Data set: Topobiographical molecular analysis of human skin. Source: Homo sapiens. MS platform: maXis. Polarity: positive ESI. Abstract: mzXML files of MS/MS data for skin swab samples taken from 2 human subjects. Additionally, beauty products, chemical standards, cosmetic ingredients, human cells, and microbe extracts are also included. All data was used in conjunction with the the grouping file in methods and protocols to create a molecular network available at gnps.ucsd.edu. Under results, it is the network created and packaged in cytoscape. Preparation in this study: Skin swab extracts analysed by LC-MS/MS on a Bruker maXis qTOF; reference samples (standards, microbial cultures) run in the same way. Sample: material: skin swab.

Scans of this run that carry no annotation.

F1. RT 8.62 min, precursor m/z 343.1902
105.033 27
106.036 4
135.116 5
141.090 6
143.091 5
147.124 6
163.074 100
163.102 7
164.076 30
165.132 6
186.081 6
261.120 5
311.220 4
323.262 4
340.358 5
341.262 5

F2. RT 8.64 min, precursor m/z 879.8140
97.068 5
105.073 5
113.057 5
159.115 7
189.164 6
193.122 5
199.145 5
203.101 5
211.123 5
270.219 5
298.902 5
302.215 5
309.279 5
365.134 5
369.352 5
388.179 5
398.263 5
406.767 5
451.353 100
452.358 30
453.354 8
453.493 5
455.277 5
469.369 45
470.368 13
533.385 6
534.372 5
536.533 6
541.333 5
623.439 6
657.469 5
667.530 6
848.636 5
876.638 5
877.600 6
877.716 7

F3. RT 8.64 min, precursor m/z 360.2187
105.033 32
106.036 5
163.076 100
164.079 12

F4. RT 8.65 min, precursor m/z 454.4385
178.121 5
179.106 3
196.133 3
282.280 2
406.361 2
436.378 100
437.379 23
438.382 5
451.337 2
452.349 2
452.477 3

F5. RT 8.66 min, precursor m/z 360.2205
105.033 24
106.037 4
146.856 2
163.075 100
164.079 14
221.122 2

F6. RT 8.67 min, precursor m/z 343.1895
105.033 35
106.037 5
161.130 6
163.075 100
164.081 10
165.078 5
165.124 6
193.966 6
211.175 5
217.078 5
223.140 5
325.209 5
340.230 6
340.356 47
341.157 4
341.195 7
341.268 17
341.361 70
343.190 6

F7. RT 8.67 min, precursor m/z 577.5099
95.088 15
103.073 14
115.111 15
141.109 15
173.150 30
174.154 16
175.133 26
175.159 16
211.167 15
231.195 20
232.123 15
233.075 15
261.111 26
280.239 15
290.218 15
298.737 15
301.220 14
307.250 14
337.100 46
338.112 16
365.135 20
427.804 14
461.172 14
485.352 18
532.892 15
568.933 100
569.434 52
569.940 53
571.412 58
571.856 14
571.912 23
575.408 16
575.419 23

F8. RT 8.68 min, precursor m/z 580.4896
115.109 18
117.093 13
157.127 13
173.150 15
176.134 26
212.141 12
231.191 22
261.264 12
270.219 14
277.225 19
285.284 12
289.233 15
293.210 32
309.219 13
327.754 21
337.111 12
347.280 18
362.261 14
371.241 15
445.306 19
557.457 14
568.933 51
569.435 53
569.928 20
570.434 13
570.934 12
571.409 56
571.728 14
571.911 27
577.445 100
577.948 92
578.447 80
578.955 30

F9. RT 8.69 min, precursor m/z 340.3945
104.990 5
105.035 40
128.106 5
163.075 86
180.991 5
186.141 5
222.158 5
223.125 5
301.741 5
338.026 5
338.109 100
338.339 5

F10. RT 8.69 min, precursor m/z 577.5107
113.095 15
117.091 27
173.152 78
175.133 17
227.205 21
231.195 31
233.174 29
241.203 15
261.115 15
262.114 26
269.720 32
270.216 17
272.198 15
273.159 16
298.750 25
299.250 18
299.726 15
337.102 46
338.108 21
365.132 17
559.461 20
568.932 86
569.436 100
569.938 25
570.437 15
571.412 65
571.910 45
572.408 20

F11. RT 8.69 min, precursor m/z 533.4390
109.025 72
136.073 78
161.095 66
193.118 59
215.006 59
219.134 63
221.116 66
232.275 63
249.148 72
260.125 63
277.914 59
284.301 56
292.227 78
315.286 53
334.253 63
346.722 59
363.840 84
366.134 66
376.717 66
397.304 59
401.145 63
407.297 69
459.372 66
490.737 78
494.383 44
495.398 78
496.388 63
527.773 72
530.346 44
530.865 63
531.366 56
531.398 100

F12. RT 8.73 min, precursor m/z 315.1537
91.056 5
105.032 11
107.082 14
109.969 6
139.111 6
140.110 6
149.059 100
150.063 7
157.107 7
161.130 5
163.074 5
205.029 4
259.109 5
281.142 7
283.186 5
312.356 5
313.140 5
313.186 6
313.239 6
313.274 5

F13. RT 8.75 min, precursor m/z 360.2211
105.033 26
106.036 3
163.075 100
164.077 13

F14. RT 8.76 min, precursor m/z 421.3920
74.873 7
88.998 7
95.085 7
105.071 11
107.084 7
109.064 7
119.085 10
121.102 7
131.088 13
133.097 10
143.092 10
149.023 9
149.132 7
158.109 10
159.117 18
160.124 7
167.084 7
167.856 7
173.132 31
183.150 7
191.177 14
192.181 10
199.149 7
202.133 9
203.142 9
203.177 9
217.157 100
218.162 20
229.192 7
231.171 7
233.257 7
243.175 18
337.101 8
365.140 10
403.339 10
419.331 9

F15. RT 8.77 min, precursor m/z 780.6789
111.085 26
115.109 83
117.091 23
138.098 25
173.151 100
179.113 23
191.108 23
219.204 23
244.065 28
255.233 58
256.234 41
283.192 23
311.219 44
323.251 23
337.103 83
338.104 47
339.113 33
339.170 26
356.778 26
361.242 25
365.133 69
366.139 48
407.321 25
532.290 25
542.416 25
579.393 24
698.869 23
723.854 27
772.062 25
773.069 33
777.644 41
777.924 24
778.259 25
778.599 27
778.614 34
778.677 48

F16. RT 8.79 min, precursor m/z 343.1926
105.033 30
105.071 4
106.035 4
107.970 4
127.070 4
159.082 4
163.075 100
164.078 24
201.001 4
222.155 4
247.172 4
267.156 5
301.165 4
309.230 4
311.226 4
327.238 4
341.309 4

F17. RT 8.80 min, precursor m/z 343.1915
105.033 35
106.035 5
121.065 3
127.982 3
149.096 3
151.149 3
159.027 2
163.075 100
164.079 15
165.081 2
167.074 3
171.087 3
189.074 3
224.026 3
233.203 2
255.134 2
261.101 2
261.223 3
277.067 2
293.205 2
308.294 2
327.199 3
332.199 3
341.221 2
341.262 3
341.364 3

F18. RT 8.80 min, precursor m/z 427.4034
95.086 9
105.071 10
107.087 18
115.053 16
118.082 11
121.100 9
130.075 8
131.057 11
135.126 9
147.080 9
147.113 13
155.053 9
195.175 9
197.147 11
199.147 14
206.198 8
218.193 9
221.228 9
223.173 9
233.119 9
243.212 8
245.232 9
254.220 10
259.237 9
269.190 26
276.197 9
327.408 9
368.355 10
381.354 19
391.342 9
392.342 10
393.352 11
409.345 100
410.349 35
411.359 16
425.373 14

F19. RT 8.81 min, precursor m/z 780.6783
115.113 41
117.091 52
173.151 53
233.167 34
255.232 74
283.258 46
284.267 35
324.264 23
337.103 100
338.109 24
339.109 25
365.130 77
366.151 25
369.241 24
372.250 23
377.230 23
385.789 23
387.270 25
487.325 31
547.410 22
692.210 22
772.078 24
774.551 24
777.520 32
777.581 31
778.572 24
778.675 59
780.667 27

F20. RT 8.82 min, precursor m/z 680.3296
154.072 2
175.131 3
283.255 2
295.261 3
295.772 2
327.080 4
337.104 45
338.109 10
340.100 2
365.135 100
366.139 19
367.142 6
384.146 3
439.204 3
440.199 4
495.266 3
607.377 2
663.456 6
664.450 3
677.457 3
677.495 3
678.512 3

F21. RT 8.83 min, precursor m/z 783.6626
93.065 7
115.111 7
117.089 19
161.089 8
173.155 27
174.156 9
219.139 7
231.192 13
233.172 10
255.232 12
261.225 16
289.230 7
298.752 8
301.225 7
321.245 7
337.103 23
338.115 9
357.196 10
365.133 11
366.145 9
471.311 23
472.858 7
659.461 7
672.475 7
750.578 8
768.596 9
769.602 8
773.588 7
780.494 7
780.593 89
781.098 100
781.592 53
782.094 17

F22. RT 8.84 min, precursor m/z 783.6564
115.075 8
115.113 11
117.091 15
123.119 8
145.107 8
153.091 13
173.156 15
175.135 12
188.124 9
232.202 8
233.171 15
255.232 13
257.234 14
261.227 9
261.705 8
275.170 8
278.251 9
309.205 8
309.261 9
313.214 8
322.223 8
337.105 21
338.113 17
365.135 30
366.143 19
471.303 12
648.446 8
750.597 9
766.427 8
768.604 14
772.077 15
772.587 10
780.593 81
781.095 100
781.592 72
782.093 25

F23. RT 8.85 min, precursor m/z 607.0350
141.109 19
161.140 19
197.122 25
231.203 25
253.181 19
256.208 19
260.234 22
269.716 22
269.749 20
272.700 21
277.212 21
279.237 20
281.225 20
283.149 24
283.271 20
288.939 24
291.199 20
301.206 20
311.296 20
321.165 20
327.260 28
333.207 20
341.206 18
347.237 18
359.967 22
365.137 35
365.780 21
423.363 100
597.956 57
598.454 47
598.953 21
599.459 18
600.427 33
601.934 23
604.433 25
605.444 41

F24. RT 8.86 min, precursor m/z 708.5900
105.067 3
173.131 2
194.157 2
243.941 2
269.716 2
297.252 2
327.077 6
328.079 2
345.095 3
365.135 100
366.139 32
367.139 7
383.137 11
415.248 2
423.364 3
424.358 2
439.201 8
440.203 4
495.260 5
496.269 4
587.904 2
607.384 3
663.456 11
664.457 4
678.500 2
685.407 3
687.383 2
704.573 2
705.521 3
706.559 3

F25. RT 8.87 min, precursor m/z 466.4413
94.074 7
99.042 20
101.058 9
103.053 7
105.071 20
117.071 7
119.083 16
121.100 7
131.089 9
133.098 22
134.103 10
141.067 11
147.078 8
147.116 9
148.120 7
157.094 8
158.106 10
175.113 19
175.159 7
176.112 11
193.121 100
193.153 8
194.126 20
201.071 7
209.186 9
227.236 8
260.940 10
272.115 8
357.199 10
380.333 9
411.335 10
417.349 8
418.939 8
421.351 8
433.290 8

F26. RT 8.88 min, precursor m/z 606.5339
101.097 13
115.111 37
117.089 16
142.077 13
161.130 12
173.154 36
175.136 36
214.153 13
231.199 21
233.179 12
243.171 12
244.133 12
267.155 14
268.024 12
269.717 20
272.193 12
291.213 21
307.745 12
356.782 16
365.137 28
389.291 13
423.359 69
563.380 17
597.952 68
598.452 100
598.958 22
600.424 17
600.934 19
601.124 12
601.170 13
601.437 22
603.497 18
604.534 15

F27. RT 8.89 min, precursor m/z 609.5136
115.111 7
117.092 19
158.967 5
173.154 13
174.158 10
231.195 5
233.171 11
243.171 5
269.714 5
270.220 13
272.197 10
277.213 5
289.238 5
295.227 15
347.273 5
359.258 6
365.136 8
423.362 34
429.282 5
577.485 8
578.478 11
597.954 17
598.455 40
598.959 10
599.452 12
600.429 18
600.935 16
601.412 5
606.468 87
606.968 100
607.468 74
607.974 18

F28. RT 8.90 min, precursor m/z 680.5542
147.114 2
251.045 4
298.736 3
327.078 10
328.080 4
337.105 49
338.108 12
339.114 4
365.136 100
366.138 21
367.139 3
383.139 14
384.142 3
439.202 12
440.207 7
495.267 5
496.266 5
607.391 6
608.397 3
663.454 53
664.456 30
665.461 8

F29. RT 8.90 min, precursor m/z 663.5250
115.102 14
117.069 13
138.091 15
141.114 21
147.117 20
148.124 13
166.132 13
173.154 32
189.003 14
214.153 24
233.033 13
243.178 15
251.047 41
267.178 14
272.194 24
298.737 14
301.209 14
307.103 20
321.105 14
327.075 100
328.083 30
330.237 15
348.275 15
383.139 69
384.145 24
394.234 15
439.201 46
440.204 42
463.356 18
492.880 18
495.267 37
607.385 76
608.391 41
645.560 16
661.468 33
661.541 26

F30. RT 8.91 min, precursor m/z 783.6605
115.112 19
117.092 8
173.153 15
177.112 6
185.136 6
233.171 7
256.234 6
272.190 5
298.736 8
305.180 5
309.212 5
309.287 5
312.223 5
337.101 10
347.278 7
365.133 28
366.141 5
407.385 6
428.299 7
445.317 6
455.383 6
473.356 9
476.575 5
544.372 5
572.413 5
608.556 5
617.480 5
639.466 7
679.467 6
724.421 7
780.234 10
780.593 78
781.096 100
781.497 6
781.593 81
782.101 13

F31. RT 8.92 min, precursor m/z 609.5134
115.110 27
117.091 10
173.154 16
214.154 7
231.191 6
233.176 8
241.195 6
243.179 6
272.195 8
277.215 6
292.217 5
294.208 5
295.224 14
299.236 8
301.215 7
423.356 7
487.328 5
577.481 5
597.951 25
598.455 31
598.952 10
599.452 10
600.437 16
600.931 10
606.471 100
606.968 60
607.474 55
607.969 17

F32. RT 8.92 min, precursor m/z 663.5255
105.071 8
117.090 8
147.080 9
185.133 8
233.174 7
250.067 7
251.047 26
291.208 9
307.111 24
319.198 7
327.077 100
328.081 43
329.081 7
331.243 7
338.728 7
359.238 13
363.150 7
383.141 62
384.146 36
385.137 12
439.202 34
440.206 18
495.266 11
496.288 16
497.273 8
544.409 8
551.324 18
552.338 9
563.411 7
607.391 56
608.399 35
609.402 8
625.502 8
660.444 7
661.454 9
663.534 17

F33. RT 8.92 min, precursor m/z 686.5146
109.062 79
119.084 75
123.079 75
131.054 86
148.124 82
161.132 71
169.100 79
173.118 82
196.140 75
233.170 79
235.168 89
242.162 89
244.205 82
291.214 79
295.266 86
301.720 79
308.248 82
309.286 96
318.188 75
325.163 75
371.238 79
381.241 79
433.340 75
442.384 75
465.203 100
511.390 75
530.370 79
546.856 86
599.429 75
601.441 79
619.508 75
640.743 75
656.684 82
666.463 79
683.060 75
684.500 75

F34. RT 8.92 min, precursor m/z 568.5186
101.057 10
107.086 7
109.101 8
121.060 6
125.062 7
125.095 13
133.080 6
133.102 11
135.121 8
137.102 7
137.130 7
139.078 8
139.115 9
149.094 7
153.090 17
153.126 7
167.109 12
177.088 6
177.125 6
183.100 23
184.104 15
185.079 6
195.098 14
196.103 10
205.129 7
213.110 16
218.163 6
233.191 7
235.205 8
269.148 8
277.180 28
295.190 100
296.191 25
465.374 7
535.422 10
554.431 7

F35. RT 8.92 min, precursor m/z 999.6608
95.082 2
205.990 2
252.170 2
267.045 2
301.230 2
326.983 2
328.751 3
337.103 100
338.108 20
339.111 6
362.229 2
447.371 2
450.285 2
685.438 14
686.435 11
687.454 3
688.477 2
996.742 2

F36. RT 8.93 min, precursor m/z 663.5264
115.111 6
117.087 7
147.078 7
147.116 10
173.154 10
214.156 10
231.191 10
233.179 10
241.207 10
243.176 7
251.046 21
267.168 12
270.219 7
270.716 11
272.195 8
284.200 6
307.110 11
319.118 12
327.077 100
328.082 17
383.140 90
384.144 37
385.804 6
412.360 7
425.168 7
439.202 62
440.200 14
495.268 17
496.274 12
518.410 9
551.331 20
552.320 7
607.393 72
608.393 38
609.393 20
661.453 15

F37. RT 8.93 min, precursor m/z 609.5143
115.112 20
117.090 11
173.151 47
174.152 9
213.145 8
214.156 11
231.198 13
232.189 11
233.172 9
241.194 9
243.179 13
269.715 16
272.191 12
311.182 9
311.227 9
327.764 10
487.326 13
582.805 8
597.954 31
598.459 57
598.956 23
600.329 8
600.430 31
600.928 22
602.436 10
606.468 98
606.967 100
607.473 58
607.967 22

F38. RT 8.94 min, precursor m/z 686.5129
117.091 54
125.057 46
149.098 52
152.114 52
157.125 85
173.158 50
181.004 54
205.194 52
227.125 54
231.221 50
233.072 46
233.175 63
252.050 52
266.857 56
268.268 50
271.259 50
281.245 46
283.169 61
293.697 54
297.239 46
301.734 61
321.243 46
330.239 65
347.289 59
359.770 48
384.171 54
386.144 46
396.274 46
430.373 54
517.408 48
651.477 46
658.504 59
665.451 83
666.462 100
667.468 61
684.510 50

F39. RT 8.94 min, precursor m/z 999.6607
221.154 2
229.062 2
234.075 2
267.100 2
323.187 2
337.104 100
338.107 22
339.107 5
340.116 4
457.235 2
459.299 2
495.262 2
587.408 2
685.433 20
686.438 8
686.853 2
687.431 4
698.790 2
861.522 2

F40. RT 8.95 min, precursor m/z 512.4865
93.068 3
97.065 3
99.043 15
101.024 3
101.060 5
105.071 5
106.074 3
110.065 3
113.063 3
113.960 3
121.036 3
121.065 3
121.106 3
123.941 3
125.059 3
126.148 3
129.056 8
133.099 5
137.092 3
147.118 3
148.097 3
165.122 5
175.111 10
176.110 3
177.090 3
193.122 37
194.122 5
211.132 100
212.136 21
213.138 6
226.959 3
256.215 3
406.751 3
452.380 3
505.307 3
509.593 3
